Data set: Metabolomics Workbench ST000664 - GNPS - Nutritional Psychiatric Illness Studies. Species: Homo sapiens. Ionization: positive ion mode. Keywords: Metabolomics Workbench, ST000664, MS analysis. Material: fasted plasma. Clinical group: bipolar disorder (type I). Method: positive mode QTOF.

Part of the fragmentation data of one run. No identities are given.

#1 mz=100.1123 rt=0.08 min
55.055 100
83.083 74
100.110 52
53.039 3

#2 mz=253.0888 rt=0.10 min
195.035 100
116.968 62
59.063 37
253.089 15
134.978 7

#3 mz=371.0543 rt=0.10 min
371.055 100
59.062 93
195.037 80
116.965 61
268.262 27
129.057 26
232.981 19
329.006 18
268.945 16
311.007 13
128.953 11
134.976 9
354.373 5
310.997 4

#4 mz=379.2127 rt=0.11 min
214.953 100
149.025 30
258.962 23
196.942 21
256.995 21
172.944 19
256.969 17
379.212 14
280.097 13
217.020 8
154.927 8
275.014 7
232.958 7
258.941 6
214.983 5
256.951 4
274.990 4
258.983 3
256.887 3
248.913 3
232.067 3

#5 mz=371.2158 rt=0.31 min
317.042 100
103.034 73
362.685 65
195.029 63
59.060 49
354.071 33
133.079 32
339.689 30
116.965 26
271.037 25
337.044 22
147.060 21
328.999 21
163.090 19
354.169 18
87.042 17
268.246 16
103.071 15
299.023 14
367.174 13
89.057 12
279.133 12

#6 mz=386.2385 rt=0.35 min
377.712 100
369.201 41
133.081 37
89.057 32
103.035 31
177.103 21
87.041 13
221.131 13
309.172 12
354.711 8
353.213 8
175.086 8
73.027 7
367.184 7
199.114 6
199.124 6
287.165 6
207.116 6
124.074 5
155.092 5
147.059 5
265.157 5

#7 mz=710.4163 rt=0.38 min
710.410 100
292.877 86
112.895 50
530.818 38
554.581 33
218.941 30
276.901 30
514.876 26
294.870 24
260.757 23
674.207 23
650.223 22
538.711 20
514.667 20
308.855 19
322.715 19
284.805 18
268.830 18
336.696 18
464.954 18
530.508 18
358.749 15

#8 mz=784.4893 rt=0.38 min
784.486 100
767.467 15
604.771 9
292.876 8
686.746 7
268.830 6
506.762 6
686.787 5
316.915 5
586.292 4
294.867 4
133.086 4
588.802 4
448.813 4
392.848 4
334.695 4
628.644 3
308.847 3
604.628 3
112.895 3
270.827 3
686.587 3

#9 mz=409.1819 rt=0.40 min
409.183 100
310.848 20
114.893 12
112.896 7
212.870 6
136.940 4
308.846 2
210.874 2
234.918 2
138.938 1
236.918 1

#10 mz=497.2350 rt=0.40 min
497.235 100
136.940 19
316.921 16
218.943 12
234.917 9
398.923 6
300.946 5
332.892 3
414.894 1

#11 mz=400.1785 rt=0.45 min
400.181 100
136.940 93
301.950 66
218.940 47
317.924 42
219.944 41
137.944 33
316.917 24
235.917 21
234.916 17
161.132 16
300.941 13
302.045 9
300.955 8
317.955 6
207.134 6
203.975 6
319.155 6
365.149 5
323.268 3

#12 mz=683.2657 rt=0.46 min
585.286 100
623.244 20

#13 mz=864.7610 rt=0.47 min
283.053 100
685.132 91
585.098 88
685.099 66
659.049 41
864.756 37
805.068 36
585.299 31
849.470 28
820.924 27
821.062 27
805.034 27
659.194 24
611.114 23
610.146 23
564.648 23
176.869 21
849.423 18
849.449 18
821.028 18
669.145 16
292.866 16

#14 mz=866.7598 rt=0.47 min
755.257 100
283.052 63
587.152 49
661.175 23
284.054 20
687.131 16
285.050 16
610.161 15
807.036 13
744.143 13
661.154 12
567.119 11
463.059 10
823.047 9
363.041 9
670.865 8
527.136 7
769.104 4
567.133 4
463.035 3

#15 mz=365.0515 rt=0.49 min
283.049 100
365.053 22
305.105 17
267.076 12
245.086 4

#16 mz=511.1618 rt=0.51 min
511.159 100
283.049 91
267.075 16
451.214 12
305.105 3

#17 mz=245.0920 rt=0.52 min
228.195 100
193.163 48
95.084 47
211.167 45
175.147 40
81.075 37
67.055 22
55.059 20
133.104 18
102.970 16
159.004 13
83.082 12
228.230 10
227.105 10
97.099 10
203.074 10
176.103 9
144.058 8
137.099 8
123.093 8
81.067 6
69.069 6

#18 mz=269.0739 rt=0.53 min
269.077 100
209.117 56
251.125 16
139.041 7
225.096 6
116.965 5
252.190 4
135.060 4
187.142 3
153.099 3
254.102 3
59.063 3
195.090 3
153.067 2
152.109 2
151.109 2
135.075 2

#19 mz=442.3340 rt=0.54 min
442.337 100
425.309 95
175.134 21
117.091 12
59.052 12
405.954 9
407.249 8
233.175 7
284.060 6
195.035 3
291.211 3

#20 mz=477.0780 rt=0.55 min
283.051 100
378.269 23
377.262 15
376.252 10
267.085 4
460.295 4
100.110 3

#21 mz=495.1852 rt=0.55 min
495.190 100
267.074 95
251.097 9
283.043 5
442.313 3

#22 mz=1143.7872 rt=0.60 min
393.285 100
768.535 76
376.259 52
751.512 32
1143.785 18

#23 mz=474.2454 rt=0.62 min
414.207 100
59.063 52
88.077 21
457.335 20
279.230 9
421.320 8
432.231 8
387.169 7
387.203 6
60.066 6
457.392 4
439.330 4

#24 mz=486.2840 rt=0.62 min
486.285 100
100.114 35
111.094 7
83.087 6
387.184 5
415.328 5
451.335 4
433.323 3
267.131 3
105.070 2
433.345 1
55.060 1
121.066 1
147.066 1

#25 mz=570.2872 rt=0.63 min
570.284 100
195.036 92
116.969 12
376.259 5
134.980 3

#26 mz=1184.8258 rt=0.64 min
434.312 100
809.560 32
1184.809 13

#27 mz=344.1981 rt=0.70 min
59.063 100
344.198 88
327.077 67
286.144 65
201.056 32
85.030 19
285.204 10
327.014 6
327.205 6
215.028 5
98.984 4
153.070 4
241.237 4
135.047 3
174.995 3

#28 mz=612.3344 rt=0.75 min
237.084 100
195.035 59
595.160 43
539.104 22
418.221 10
559.385 9
565.152 8
116.968 7
552.266 5
403.340 5
134.982 4
418.246 4
513.252 3

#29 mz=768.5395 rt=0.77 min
376.259 100
393.285 51
768.534 18
751.512 8

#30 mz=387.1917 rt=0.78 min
331.130 100
387.193 88
175.015 44
370.185 26
314.123 17
275.068 12
231.076 6
313.124 5
227.049 4
83.051 4

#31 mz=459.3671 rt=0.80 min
406.340 100
388.332 93
281.247 63
442.357 51
424.344 44
459.365 44
263.237 33
299.256 32
338.962 27
378.342 25
195.037 18
245.228 16
441.335 15
232.991 12
398.983 11
441.355 9
143.110 9
147.119 8
399.172 8
161.124 8
256.975 8
193.160 8

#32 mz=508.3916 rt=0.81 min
473.362 100
508.386 68
455.351 39
491.382 32
223.172 31
437.338 22
249.184 21
491.357 13
205.157 9
393.086 7
163.148 7
491.283 7
403.354 6
491.194 6
379.287 6
379.168 5
449.143 5
427.353 5
187.150 5
343.271 5
195.035 5
419.323 5

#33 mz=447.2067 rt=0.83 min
447.206 100
353.194 21
195.033 17
253.092 17
429.338 12
165.031 10
387.206 9
411.309 7
391.132 6
241.063 6
59.062 5
401.332 4
331.127 4
411.260 4
356.170 3
383.326 3
387.312 3
297.135 3
327.223 3
430.231 2
297.121 2
331.142 2

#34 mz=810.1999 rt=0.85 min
616.171 100
810.203 70

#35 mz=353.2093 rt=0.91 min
353.211 100
232.980 17
293.010 8
232.996 7
146.873 5
292.997 4
250.992 4
148.891 3
59.062 1
59.068 1

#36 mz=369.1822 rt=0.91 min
313.119 100
175.021 28
257.053 18
83.050 11
311.246 7
305.235 7
156.094 7
227.044 6
83.067 5
59.064 4

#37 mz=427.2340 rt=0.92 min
427.234 100
59.063 32
232.990 6
391.320 6
363.324 3
410.320 3
391.347 3
344.971 3
418.315 2
262.897 1
59.086 1

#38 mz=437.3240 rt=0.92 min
437.321 100
256.966 64
317.006 49
375.001 44
357.230 37
392.263 27
59.062 25
274.977 19
401.307 18
383.297 18
317.026 16
420.341 14
377.269 13
374.243 13
314.985 12
402.343 11
420.246 5
119.081 2

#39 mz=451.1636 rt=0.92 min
331.127 100
395.099 92
390.969 57
387.198 46
433.149 39
377.096 32
175.019 32
433.335 23
395.120 18
165.031 14
434.156 14
410.175 14
227.040 13
391.160 13
377.077 13
59.068 10
147.021 8
117.011 7
339.030 6
405.171 4

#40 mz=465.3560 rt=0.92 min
465.350 100
448.204 79
429.325 53
447.347 46
59.062 23
195.036 23
165.036 18
354.194 16
411.319 14
349.103 9
404.973 8
401.326 8
401.351 8
448.095 7
405.198 6
331.271 4
301.212 4
289.231 4
242.067 4
403.365 3
97.099 3
387.336 3

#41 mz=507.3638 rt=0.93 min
507.360 100
195.038 14
451.169 9
490.343 8
339.256 7
116.968 5
381.261 4
490.379 3
395.084 3
383.968 3
339.225 3
100.116 2
339.269 2
227.047 2
339.237 1
489.358 1

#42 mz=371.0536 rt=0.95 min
371.054 100
315.137 56
195.034 45
175.011 31
116.968 20
59.064 20
268.951 12
268.265 12
129.056 10
354.011 10
266.033 9
259.081 9
112.086 8
329.005 6
311.001 6
116.973 6
231.078 5
182.844 5
85.026 3
100.114 3
173.149 2

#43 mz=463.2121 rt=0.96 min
463.213 100
59.063 23
376.263 14
342.020 4
445.324 4
381.114 3
410.354 2
427.318 1
418.302 1
403.132 1
59.927 1

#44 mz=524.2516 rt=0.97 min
451.161 100
395.102 22
331.132 15
524.258 11
387.194 6
377.100 6
433.153 6
507.231 5
175.016 4
489.354 3
321.032 3

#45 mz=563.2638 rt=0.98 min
563.260 100
59.064 13
503.274 6
503.299 6
195.041 6
503.318 5
485.265 4
545.373 4
503.121 3
253.085 2
561.493 2
527.320 2
502.944 1

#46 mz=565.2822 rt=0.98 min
565.282 100
371.052 87
509.217 22
195.034 21
506.243 10
329.002 10
563.473 9
505.130 8
509.245 7
59.063 6
505.314 6
310.987 5
268.951 4
371.230 3

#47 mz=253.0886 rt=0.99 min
195.036 100
116.968 42
59.063 35
253.089 14
134.976 5

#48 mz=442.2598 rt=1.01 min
100.114 100
405.960 39
389.311 38
407.319 31
389.335 30
425.308 21
83.088 16
424.346 16
388.327 15
206.140 15
407.343 10
158.101 10
279.227 9
425.333 5
425.356 5
259.893 4
229.191 4
55.056 4
195.133 4

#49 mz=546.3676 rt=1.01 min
546.374 100
346.019 30
529.400 21
505.313 16
195.037 15
466.387 12
121.066 8
273.230 6
195.050 5
529.363 4

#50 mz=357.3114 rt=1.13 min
59.063 100
357.310 86
340.180 34
284.122 31
340.361 19
247.101 11
340.248 6
159.120 6
135.059 5
201.088 3

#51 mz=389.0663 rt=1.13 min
195.036 100
116.968 37
371.054 24
134.979 5
389.061 5

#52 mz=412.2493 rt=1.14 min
100.113 100
232.980 63
293.002 54
359.296 39
377.297 30
377.316 23
352.039 11
341.279 11
217.017 11
149.015 9
353.942 8
177.156 8
247.056 7
243.214 7
218.018 6
83.083 5

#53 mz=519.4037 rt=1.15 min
184.072 100
501.384 52
519.401 34
185.077 33
459.164 29
501.318 27
104.108 19
166.060 17
105.108 15
422.338 14
195.039 12
125.000 11
163.080 7
279.229 6
405.295 5
56.070 5
502.225 4
104.101 3

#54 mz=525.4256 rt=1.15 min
59.062 100
337.203 86
355.210 80
423.079 58
373.222 54
252.205 15
221.070 14
116.983 10

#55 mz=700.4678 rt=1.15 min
700.458 100
691.952 17
177.117 5
133.085 5
291.231 3
317.244 3
219.126 2
89.061 2
71.084 2
309.282 1
85.101 1

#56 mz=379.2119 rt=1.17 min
214.954 100
100.113 53
256.967 40
280.095 31
101.115 18
149.019 15
196.941 12
379.213 12
318.986 11
258.965 10
172.966 8
256.995 7
257.006 6
149.029 5
55.055 3

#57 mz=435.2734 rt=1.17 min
193.014 100
305.137 89
211.026 24
375.015 20
314.993 19
435.267 14
323.158 13
59.062 12
314.971 10
256.964 9
221.139 6
195.035 6
165.016 5
315.156 5
113.132 4
183.043 4

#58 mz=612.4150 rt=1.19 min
595.160 100
612.413 58
539.102 34
279.113 21
335.180 20
603.911 7
223.048 7
271.205 6
237.082 5
559.477 5
215.144 4
133.085 4
357.085 4
610.496 4
552.351 4
483.034 3
417.347 3
540.838 3
177.109 3
487.058 3

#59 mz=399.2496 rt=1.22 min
399.248 100
299.162 31
199.071 17
338.973 17
256.972 6
317.109 6
143.007 3
296.296 3
85.029 3
279.030 2
101.094 2
57.072 2
381.320 2
299.190 2
55.056 2
256.952 2
98.984 2
59.064 1
128.111 1
217.024 1
195.032 1
180.978 1

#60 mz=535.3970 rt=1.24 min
535.397 100
500.385 16
339.243 15
500.408 10
195.036 8
184.069 6
339.263 6
475.297 6
414.935 5
256.954 5
517.375 4
482.380 4
464.350 4
220.201 4
518.382 3
517.395 3
500.361 3
414.958 3
59.064 2
385.269 1
256.974 1
151.056 1

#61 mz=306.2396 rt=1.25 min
219.175 100
306.244 18
203.146 12
113.059 5
121.098 4
261.245 4

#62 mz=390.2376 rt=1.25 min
390.242 100
196.041 100
195.036 98
372.058 44
116.968 43
306.180 27
117.971 15
355.278 10
134.978 9
57.073 7
135.983 5
222.119 4
373.281 4

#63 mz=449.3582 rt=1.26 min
413.349 100
195.036 48
59.062 37
431.355 35
403.371 28
414.303 16
194.959 14
431.379 14
147.119 12
389.355 12
255.123 10
243.186 9
85.028 9
199.145 9
169.080 8
267.997 7
95.087 7
116.971 7
55.056 6
117.085 4
116.964 4
105.075 4
